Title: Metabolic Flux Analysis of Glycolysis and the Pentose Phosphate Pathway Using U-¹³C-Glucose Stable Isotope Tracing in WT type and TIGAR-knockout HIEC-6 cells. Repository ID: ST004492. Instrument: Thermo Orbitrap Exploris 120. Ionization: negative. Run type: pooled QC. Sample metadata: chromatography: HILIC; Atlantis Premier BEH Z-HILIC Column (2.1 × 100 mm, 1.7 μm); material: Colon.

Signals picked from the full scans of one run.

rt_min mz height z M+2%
6.20 216.928 4.0e4 - -
6.20 275.880 3.4e4 - -
6.20 238.950 3.4e4 - -
6.20 294.914 3.1e4 - -
6.20 355.849 2.8e4 - -
6.20 194.935 2.7e4 - -
6.20 194.887 2.5e4 - -
6.21 177.903 1.1e5 - -
6.21 238.912 6.2e4 1 -
6.21 271.940 4.2e4 - -
6.21 239.871 3.0e4 - -
6.21 241.059 2.9e4 - -
6.21 210.931 2.6e4 - -
6.21 192.987 2.6e4 - -
6.21 196.994 2.6e4 - -
6.22 274.881 1.9e5 - -
6.22 259.022 1.8e5 1 -
6.22 270.889 1.2e5 - -
6.22 351.860 4.8e4 - -
6.22 260.892 3.7e4 - -
6.22 370.923 3.3e4 - -
6.22 369.925 2.6e4 - -
6.22 338.795 3.0e4 - -
6.22 304.941 2.3e4 - -
6.23 297.070 2.3e4 - -
6.24 275.088 1.9e5 1 -
6.24 358.948 5.6e4 - -
6.24 195.051 2.4e4 - -
6.25 275.872 2.0e5 - -
6.25 284.911 9.6e4 - -
6.25 176.936 6.7e4 - -
6.25 184.985 5.8e4 - -
6.25 180.883 5.7e4 - -
6.25 375.014 5.4e4 - -
6.25 376.011 5.2e4 - -
6.25 295.003 4.2e4 - -
6.25 166.975 3.6e4 - -
6.26 179.884 2.2e5 1 -
6.26 198.893 1.6e5 1 -
6.26 176.890 1.1e5 - -
6.26 236.903 6.9e4 - -
6.26 173.009 5.9e4 - -
6.26 174.938 5.1e4 - -
6.26 339.992 4.3e4 - -
6.26 356.787 3.2e4 - -
6.26 246.937 2.9e4 - -
6.26 368.999 1.5e5 1 -
6.26 371.925 7.7e4 1 -
6.26 302.052 5.7e4 - -
6.26 157.039 4.2e4 - -
6.26 268.916 3.5e4 - -
6.26 174.992 3.4e4 - -
6.26 264.952 3.0e4 - -
6.26 274.141 2.9e4 - -
6.26 258.859 2.7e4 - -
6.26 163.026 2.4e4 - -
6.26 354.838 2.3e4 - -
6.26 282.447 2.3e4 - -
6.27 298.130 6.7e4 - -
6.27 276.869 6.4e4 - -
6.27 240.051 4.2e4 - -
6.27 158.925 3.6e4 - -
6.27 278.872 3.0e4 - -
6.27 312.464 3.0e4 - -
6.28 160.038 1.4e5 - -
6.28 264.474 1.3e5 - -
6.28 161.022 1.2e5 - -
6.28 266.909 9.2e4 - -
6.28 278.809 8.9e4 1 -
6.28 374.942 5.7e4 1 -
6.28 346.055 5.6e4 - -
6.28 250.976 5.0e4 - -
6.28 159.042 4.6e4 - -
6.28 227.074 3.4e4 - -
6.28 288.979 3.1e4 - -
6.28 163.037 2.7e4 - -
6.28 334.839 1.2e5 1 -
6.28 160.026 3.4e4 - -
6.28 234.914 2.9e4 - -
6.29 257.862 5.5e4 - -
6.29 304.061 2.6e4 - -
6.30 352.849 9.5e4 1 -
6.30 185.057 6.5e4 - -
6.30 324.914 3.7e4 1 -
6.30 184.955 3.5e4 - -
6.30 374.797 2.7e4 - -
6.31 320.055 6.8e4 - -
6.31 354.916 6.1e4 - -
6.31 254.991 5.8e4 - -
6.31 263.034 5.7e4 - -
6.31 272.089 5.1e4 - -
6.31 168.030 3.8e4 - -
6.31 286.993 3.7e4 - -
6.31 302.976 3.6e4 - -
6.31 274.104 2.7e4 - -
6.31 393.986 2.7e4 - -
6.31 294.019 2.6e4 - -
6.31 382.030 2.5e4 - -
6.31 357.980 2.3e4 - -
6.31 303.083 1.1e5 1 -
6.31 360.048 7.5e4 - -
6.31 269.039 3.0e4 - -
6.31 236.987 3.0e4 - -
6.33 275.017 1.3e5 1 -
6.33 317.779 1.0e5 - -
6.33 243.062 8.3e4 - -
6.33 360.998 7.6e4 1 -
6.33 317.099 7.5e4 - -
6.33 314.785 5.6e4 - -
6.33 318.777 3.5e4 - -
6.35 296.829 1.7e5 - -
6.35 376.857 5.7e4 - -
6.35 254.900 4.0e4 - -
6.35 297.828 2.7e4 - -
6.35 160.038 1.5e5 - -
6.35 161.022 1.4e5 - -
6.35 277.820 8.2e4 - -
6.35 372.808 5.4e4 - -
6.35 354.798 3.5e4 1 -
6.35 157.039 3.3e4 - -
6.35 260.125 3.1e4 - -
6.35 228.069 2.4e4 - -
6.37 271.057 2.5e5 1 -
6.37 261.073 2.0e5 1 -
6.37 388.993 1.9e5 1 -
6.37 289.068 4.9e4 - -
6.37 388.893 4.9e4 1 -
6.37 285.073 4.6e4 - -
6.38 275.088 1.9e5 1 -
6.38 375.013 9.1e4 - -
6.38 340.796 5.2e4 - -
6.38 351.860 4.9e4 - -
6.38 392.017 2.7e4 - -
6.38 398.025 6.8e4 - -
6.38 340.926 5.3e4 - -
6.38 298.879 4.6e4 - -
6.38 293.836 3.8e4 - -
6.38 336.051 3.4e4 - -
6.38 274.826 2.9e4 - -
6.39 180.842 7.9e4 - -
6.40 178.844 7.5e4 - -
6.42 338.795 3.3e4 - -
6.42 274.141 2.6e4 - -
6.42 339.796 2.4e4 - -
6.42 342.798 2.4e4 - -
6.42 316.979 3.5e4 - -
6.42 275.880 2.9e4 - -
6.43 260.892 2.7e4 - -
6.43 220.914 2.4e4 - -
6.44 190.986 9.9e4 - -
6.44 161.914 7.5e4 - -
6.44 178.911 2.5e4 - -
6.45 295.911 4.4e4 - -
6.46 271.000 2.7e4 - -
6.46 194.877 2.6e4 - -
6.46 298.932 2.4e4 - -
6.46 197.903 8.8e4 - -
6.46 238.969 7.2e4 - -
6.46 200.955 5.5e4 - -
6.46 353.069 2.8e4 - -
6.46 212.927 2.4e4 - -
6.46 352.858 2.3e4 - -
6.47 211.929 6.6e4 - -
6.47 204.929 3.4e4 - -
6.47 376.917 3.3e4 - -
6.47 217.960 3.1e4 - -
6.47 305.023 2.7e4 - -
6.48 282.958 9.6e4 - -
6.48 212.910 7.9e4 - -
6.48 168.920 4.3e4 - -
6.48 370.922 3.9e4 - -
6.48 369.924 2.8e4 - -
6.49 213.908 1.3e5 - -
6.49 377.914 4.4e4 - -
6.49 214.906 3.2e4 - -
6.50 205.927 4.1e4 - -
6.50 223.020 3.3e4 - -
6.50 174.955 2.9e4 - -
6.50 288.899 2.3e4 - -
6.50 175.962 5.7e4 - -
6.50 233.867 4.8e4 - -
6.50 210.931 3.6e4 - -
6.50 364.961 3.4e4 - -
6.50 294.914 2.7e4 - -
6.50 213.926 2.6e4 - -
6.51 229.930 5.7e4 - -
6.51 238.836 5.5e4 - -
6.51 211.919 4.8e4 - -
6.51 271.940 4.4e4 - -
6.51 178.973 4.3e4 - -
6.52 317.976 4.3e4 - -
6.52 174.968 2.3e4 - -
6.53 234.872 5.0e4 - -
6.53 234.959 2.9e4 - -
6.53 232.869 2.6e4 - -
6.53 240.968 2.4e4 - -
6.54 334.798 2.9e4 - -
6.54 238.870 5.9e4 - -
6.54 192.981 4.2e4 - -
6.54 242.873 3.9e4 - -
